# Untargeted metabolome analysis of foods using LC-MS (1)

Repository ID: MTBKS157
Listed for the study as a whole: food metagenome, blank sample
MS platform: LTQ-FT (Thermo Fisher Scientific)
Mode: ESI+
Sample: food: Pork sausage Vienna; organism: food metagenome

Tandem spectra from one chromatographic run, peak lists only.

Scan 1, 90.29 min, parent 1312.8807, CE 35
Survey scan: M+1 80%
high [over 25%]: 646.7517 / 980.1400 / 1223.4561 / 1250.2858. mid [5 to 25%]: 617.3912.

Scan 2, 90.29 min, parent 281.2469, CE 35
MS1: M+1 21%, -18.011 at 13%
high [over 25%]: 245.2673 / 263.1732. mid [5 to 25%]: 185.1149 / 221.1955 / 239.2184. low [up to 5%]: 149.1411 / 165.0553 / 179.0916 / 183.1114 / 199.0725 / 211.1358 / 225.1320.

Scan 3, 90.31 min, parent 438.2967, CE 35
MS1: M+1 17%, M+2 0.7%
high [over 25%]: 284.3262 / 420.3095. low [up to 5%]: 266.3055 / 395.2132.

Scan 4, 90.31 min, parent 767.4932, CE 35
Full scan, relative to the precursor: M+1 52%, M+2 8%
high [over 25%]: 225.0725 / 438.0938 / 482.2626 / 483.2407 / 492.2623 / 605.3967 / 705.5855 / 712.1280 / 723.2104 / 749.5774. mid [5 to 25%]: 327.9663 / 397.2862 / 420.3138 / 440.4489 / 500.2405 / 653.0463 / 654.3203 / 699.0001 / 706.7659 / 708.8357.

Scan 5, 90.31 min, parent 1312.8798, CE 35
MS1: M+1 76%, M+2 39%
high [over 25%]: 521.4210 / 915.2915 / 923.3799 / 1180.9761. mid [5 to 25%]: 596.9369 / 1287.5752.

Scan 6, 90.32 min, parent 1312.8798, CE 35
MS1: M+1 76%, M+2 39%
high [over 25%]: 831.1827 / 1155.1150 / 1222.5958 / 1295.9836 / 1309.1373. mid [5 to 25%]: 1179.4993 / 1249.7344.

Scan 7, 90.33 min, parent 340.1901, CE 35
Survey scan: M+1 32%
high [over 25%]: 179.0150 / 227.1742 / 255.2253. mid [5 to 25%]: 111.9324 / 131.0162 / 138.1013 / 161.0944 / 164.1394 / 174.8888 / 197.0775 / 199.1148 / 213.0700 / 218.1427 / 225.1559 / 229.1824 / 237.1319 / 257.3166. low [up to 5%]: 134.8894 / 178.1642 / 187.0921 / 201.1434 / 207.0706.

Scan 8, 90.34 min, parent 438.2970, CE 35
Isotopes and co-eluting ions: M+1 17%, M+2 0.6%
high [over 25%]: 284.3423 / 420.3130. mid [5 to 25%]: 266.3853.

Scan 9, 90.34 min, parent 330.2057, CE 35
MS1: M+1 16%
high [over 25%]: 134.9569 / 208.1126 / 241.2214 / 300.2414. mid [5 to 25%]: 140.0425 / 211.1758 / 213.1486 / 215.1115 / 217.2122 / 229.1457 / 243.1314 / 259.1822. low [up to 5%]: 153.9558 / 158.9769 / 172.9571 / 177.1237 / 227.0060.

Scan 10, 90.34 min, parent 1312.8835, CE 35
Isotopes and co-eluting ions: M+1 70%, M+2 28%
high [over 25%]: 636.2812 / 923.7994 / 1267.3923.

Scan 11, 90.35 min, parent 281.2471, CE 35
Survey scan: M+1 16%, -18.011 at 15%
high [over 25%]: 245.2856 / 263.2336. mid [5 to 25%]: 193.1620 / 221.1105 / 225.1030. low [up to 5%]: 138.9465 / 148.9669 / 165.0773 / 167.0266 / 183.1039 / 196.9203 / 199.2285 / 207.2099 / 211.1686 / 239.0865.

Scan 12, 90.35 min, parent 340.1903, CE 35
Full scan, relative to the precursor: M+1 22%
high [over 25%]: 112.0010 / 179.1509 / 227.0822 / 255.1808. mid [5 to 25%]: 161.0404 / 186.9942 / 197.0994 / 213.2477 / 218.1595 / 225.1806 / 229.1732 / 237.1914. low [up to 5%]: 130.9286 / 135.0754 / 138.0568 / 175.0381 / 184.9694 / 257.2078 / 312.2714 / 321.3718.

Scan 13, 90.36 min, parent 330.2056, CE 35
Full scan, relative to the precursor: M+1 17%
high [over 25%]: 135.0310 / 208.0974 / 241.1490 / 259.1816 / 300.2955. mid [5 to 25%]: 144.0238 / 177.1513 / 201.2043 / 211.1417 / 229.1444 / 312.1312. low [up to 5%]: 159.1024 / 162.9561 / 175.1026 / 226.9539 / 243.2181.

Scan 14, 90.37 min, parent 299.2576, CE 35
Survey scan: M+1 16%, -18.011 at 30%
high [over 25%]: 263.1390 / 281.1858. mid [5 to 25%]: 166.9255 / 183.0836 / 197.0933 / 225.1588. low [up to 5%]: 169.1116 / 184.9076 / 210.9654.

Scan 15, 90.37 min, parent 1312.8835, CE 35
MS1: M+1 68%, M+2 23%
high [over 25%]: 507.6423 / 1091.4185 / 1251.6018.

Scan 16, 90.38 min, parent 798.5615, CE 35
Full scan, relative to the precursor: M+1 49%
high [over 25%]: 780.5374. mid [5 to 25%]: 751.8511. low [up to 5%]: 518.5038 / 754.4099.

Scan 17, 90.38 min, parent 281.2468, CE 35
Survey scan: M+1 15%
high [over 25%]: 245.2229 / 263.2578. mid [5 to 25%]: 197.0560. low [up to 5%]: 135.1056 / 164.9488 / 179.0912 / 184.9475 / 199.1247 / 207.1445 / 239.0522.

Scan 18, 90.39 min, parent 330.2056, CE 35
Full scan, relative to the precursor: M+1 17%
high [over 25%]: 134.9288 / 208.1482 / 241.1135 / 300.2147. mid [5 to 25%]: 158.9729 / 177.0699 / 211.1451 / 229.1025 / 259.1403. low [up to 5%]: 200.9625 / 227.2787.

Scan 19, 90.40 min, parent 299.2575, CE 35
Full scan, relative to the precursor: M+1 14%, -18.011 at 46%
high [over 25%]: 263.2565 / 281.2392. mid [5 to 25%]: 185.1073 / 197.1206 / 211.1189 / 225.1268. low [up to 5%]: 155.1948 / 166.9645 / 168.9930 / 183.0055 / 199.1606.

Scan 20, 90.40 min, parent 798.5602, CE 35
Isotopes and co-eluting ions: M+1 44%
high [over 25%]: 780.4990. mid [5 to 25%]: 500.4217 / 644.5442 / 755.4645 / 781.4157. low [up to 5%]: 462.7435 / 607.4061 / 713.6725 / 770.6703.

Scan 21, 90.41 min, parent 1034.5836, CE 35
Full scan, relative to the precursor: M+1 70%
high [over 25%]: 597.2516. mid [5 to 25%]: 438.3450 / 512.3486. low [up to 5%]: 331.9134 / 364.2650.

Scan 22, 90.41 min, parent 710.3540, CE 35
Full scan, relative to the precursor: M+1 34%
high [over 25%]: 597.3056.

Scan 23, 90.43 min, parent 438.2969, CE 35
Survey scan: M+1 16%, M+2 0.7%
high [over 25%]: 420.3712 / 421.3009. low [up to 5%]: 267.3148.

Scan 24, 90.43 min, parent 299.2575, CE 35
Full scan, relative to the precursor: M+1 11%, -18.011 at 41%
high [over 25%]: 263.1348 / 281.1804. mid [5 to 25%]: 183.0284 / 185.0385 / 197.0278 / 211.1135 / 245.2391. low [up to 5%]: 165.1107 / 171.0384 / 199.0238.

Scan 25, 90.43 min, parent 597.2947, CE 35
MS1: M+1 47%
high [over 25%]: 303.2251 / 512.1882 / 513.3159. mid [5 to 25%]: 218.1661 / 227.1483 / 286.1647 / 304.1577 / 312.1397 / 313.2985 / 338.3722 / 390.3865 / 399.3212 / 427.3085 / 484.2971. low [up to 5%]: 219.0494 / 244.0764 / 287.1475 / 428.1902 / 444.2379 / 449.2322 / 580.4810.

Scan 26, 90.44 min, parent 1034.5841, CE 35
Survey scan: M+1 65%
high [over 25%]: 597.3643. mid [5 to 25%]: 438.3518 / 579.0829. low [up to 5%]: 484.2085 / 1016.6006.

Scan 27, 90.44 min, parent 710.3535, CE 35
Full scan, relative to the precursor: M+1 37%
high [over 25%]: 597.3481.

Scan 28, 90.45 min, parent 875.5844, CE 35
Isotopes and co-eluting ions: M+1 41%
high [over 25%]: 438.3475. mid [5 to 25%]: 284.2528 / 420.2293.

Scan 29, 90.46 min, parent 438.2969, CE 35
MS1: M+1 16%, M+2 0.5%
high [over 25%]: 420.3666 / 421.3717.

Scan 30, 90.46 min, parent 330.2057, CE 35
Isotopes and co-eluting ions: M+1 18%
high [over 25%]: 135.0807 / 208.2139 / 209.2044 / 241.1946 / 242.2162 / 259.2194 / 300.1816 / 301.3044. mid [5 to 25%]: 135.9828 / 139.9975 / 141.1480 / 159.0826 / 175.0388 / 177.0118 / 202.2494 / 211.0827 / 229.1524 / 230.0627 / 243.1733 / 260.2005 / 313.2042. low [up to 5%]: 154.0455.

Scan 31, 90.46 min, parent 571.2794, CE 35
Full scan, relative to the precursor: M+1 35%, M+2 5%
high [over 25%]: 486.2553.

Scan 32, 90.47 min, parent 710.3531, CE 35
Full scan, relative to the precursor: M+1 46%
high [over 25%]: 597.3427.

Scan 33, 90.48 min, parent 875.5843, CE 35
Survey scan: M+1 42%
high [over 25%]: 438.2781. mid [5 to 25%]: 284.3328 / 420.3838. low [up to 5%]: 266.2698 / 660.6109.

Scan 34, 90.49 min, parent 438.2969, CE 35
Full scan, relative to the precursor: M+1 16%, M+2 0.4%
high [over 25%]: 420.4095 / 421.3377.

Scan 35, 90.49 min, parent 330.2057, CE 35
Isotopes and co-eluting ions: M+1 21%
high [over 25%]: 134.9337 / 135.9830 / 208.1576 / 241.2465 / 300.2070 / 301.2953. mid [5 to 25%]: 159.1730 / 209.2050 / 212.1326 / 229.2733 / 242.2878 / 244.1011 / 259.1969 / 260.1630 / 312.1094 / 313.1352. low [up to 5%]: 154.1900 / 176.0208 / 176.9569 / 178.1344 / 193.0935 / 229.9660.

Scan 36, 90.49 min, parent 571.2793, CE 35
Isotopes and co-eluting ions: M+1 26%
high [over 25%]: 486.2217.

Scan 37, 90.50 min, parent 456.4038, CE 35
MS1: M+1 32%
high [over 25%]: 397.2763. mid [5 to 25%]: 295.2085. low [up to 5%]: 277.2209 / 313.3440.

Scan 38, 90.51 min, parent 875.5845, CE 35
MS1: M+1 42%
high [over 25%]: 438.3676. mid [5 to 25%]: 284.3060 / 420.4192. low [up to 5%]: 660.6033.

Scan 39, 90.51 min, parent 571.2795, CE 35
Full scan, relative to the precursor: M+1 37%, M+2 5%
high [over 25%]: 486.2455.

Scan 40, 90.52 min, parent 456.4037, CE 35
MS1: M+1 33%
high [over 25%]: 397.3772. mid [5 to 25%]: 295.2122. low [up to 5%]: 277.1232.

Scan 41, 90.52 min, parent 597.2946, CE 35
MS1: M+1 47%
high [over 25%]: 512.2957. mid [5 to 25%]: 218.1483 / 286.1732 / 303.2811 / 312.1563 / 427.1645 / 484.3448.

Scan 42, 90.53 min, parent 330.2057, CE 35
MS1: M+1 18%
high [over 25%]: 134.9343 / 208.2210 / 241.1611 / 259.1886 / 300.2424 / 301.3237. mid [5 to 25%]: 135.9594 / 153.9127 / 159.0772 / 175.0957 / 177.1002 / 209.2318 / 211.1223 / 229.2005 / 242.1521 / 260.1686 / 312.2234. low [up to 5%]: 140.0746 / 168.0570 / 178.0031 / 212.1389 / 243.1055.

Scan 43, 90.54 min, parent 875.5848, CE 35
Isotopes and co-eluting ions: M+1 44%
high [over 25%]: 438.2825 / 439.4674. mid [5 to 25%]: 284.2485 / 420.4823 / 814.3663. low [up to 5%]: 780.5714.

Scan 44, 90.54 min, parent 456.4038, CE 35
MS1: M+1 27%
high [over 25%]: 397.3785. mid [5 to 25%]: 295.1880.

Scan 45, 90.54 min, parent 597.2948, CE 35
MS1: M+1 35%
high [over 25%]: 512.2442. mid [5 to 25%]: 218.1256 / 286.2781 / 303.2585 / 312.2863 / 484.2181. low [up to 5%]: 338.3226 / 427.2676.

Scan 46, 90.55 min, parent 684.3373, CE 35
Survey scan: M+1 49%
high [over 25%]: 571.2127. mid [5 to 25%]: 486.2225.

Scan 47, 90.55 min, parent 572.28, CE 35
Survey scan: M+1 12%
high [over 25%]: 486.2488 / 487.3301.

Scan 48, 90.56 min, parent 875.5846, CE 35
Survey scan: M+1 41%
high [over 25%]: 438.4338. mid [5 to 25%]: 284.3032 / 419.8879 / 439.3846. low [up to 5%]: 661.7168 / 858.5910.

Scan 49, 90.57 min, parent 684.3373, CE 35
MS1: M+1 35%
high [over 25%]: 571.1766. mid [5 to 25%]: 486.2994.

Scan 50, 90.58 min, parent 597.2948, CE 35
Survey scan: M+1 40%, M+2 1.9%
high [over 25%]: 512.2844. mid [5 to 25%]: 218.1335 / 286.1081 / 303.2966 / 312.3074 / 427.2183 / 484.3461.

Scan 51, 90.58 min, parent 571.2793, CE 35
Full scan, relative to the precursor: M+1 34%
high [over 25%]: 486.2839 / 487.3768.

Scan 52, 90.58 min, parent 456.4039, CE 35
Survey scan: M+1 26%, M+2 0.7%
high [over 25%]: 295.1162 / 397.2928. mid [5 to 25%]: 296.0794.

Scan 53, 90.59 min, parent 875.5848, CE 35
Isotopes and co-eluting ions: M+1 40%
high [over 25%]: 438.3676. mid [5 to 25%]: 420.4739 / 439.2659. low [up to 5%]: 266.3356 / 421.3690.

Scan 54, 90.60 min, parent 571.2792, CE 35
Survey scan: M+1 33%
high [over 25%]: 486.2814 / 487.2680.

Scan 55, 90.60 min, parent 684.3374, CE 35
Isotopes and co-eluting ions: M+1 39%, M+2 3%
high [over 25%]: 486.2319 / 571.1740.

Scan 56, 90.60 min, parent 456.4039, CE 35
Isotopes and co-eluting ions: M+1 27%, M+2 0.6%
high [over 25%]: 397.3192. mid [5 to 25%]: 295.1021 / 398.2940. low [up to 5%]: 296.1703.

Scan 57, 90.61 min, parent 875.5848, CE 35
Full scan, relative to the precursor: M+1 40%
high [over 25%]: 438.4001 / 439.2919 / 440.4028 / 859.0265 / 859.7128. mid [5 to 25%]: 262.1517 / 284.1113 / 285.3195 / 415.1075 / 456.9238 / 462.4982 / 539.4676 / 683.3498 / 688.9756 / 700.1750 / 726.7657 / 729.5588 / 792.3515 / 816.2971 / 827.5657 / 841.7592. low [up to 5%]: 742.3897.

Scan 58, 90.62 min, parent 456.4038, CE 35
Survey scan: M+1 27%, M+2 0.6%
high [over 25%]: 397.3329. mid [5 to 25%]: 295.1765 / 398.4388. low [up to 5%]: 296.1703.

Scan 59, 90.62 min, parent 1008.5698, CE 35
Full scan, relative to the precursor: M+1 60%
high [over 25%]: 723.5197 / 780.8579 / 915.0222 / 917.8511 / 923.8284 / 932.7417.

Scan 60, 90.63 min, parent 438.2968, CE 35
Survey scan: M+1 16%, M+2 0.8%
high [over 25%]: 421.2505 / 422.3464. mid [5 to 25%]: 284.3350 / 285.3511.

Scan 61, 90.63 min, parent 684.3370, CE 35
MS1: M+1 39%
high [over 25%]: 571.2107 / 572.2167. mid [5 to 25%]: 486.2590 / 487.3130.

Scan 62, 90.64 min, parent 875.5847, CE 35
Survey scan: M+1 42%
high [over 25%]: 421.4040 / 438.3811 / 439.4104 / 859.5223. mid [5 to 25%]: 373.1674 / 380.3781 / 420.4435 / 440.3766 / 500.2130 / 521.4969 / 581.1031 / 609.2212 / 636.4017 / 638.9653 / 654.9340 / 765.5617 / 800.9125 / 818.4913 / 827.6520 / 841.3390. low [up to 5%]: 623.6703 / 809.7252.

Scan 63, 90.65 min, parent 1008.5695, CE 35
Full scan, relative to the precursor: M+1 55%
high [over 25%]: 571.5565 / 575.4781 / 640.3346 / 779.4478. mid [5 to 25%]: 391.8233.
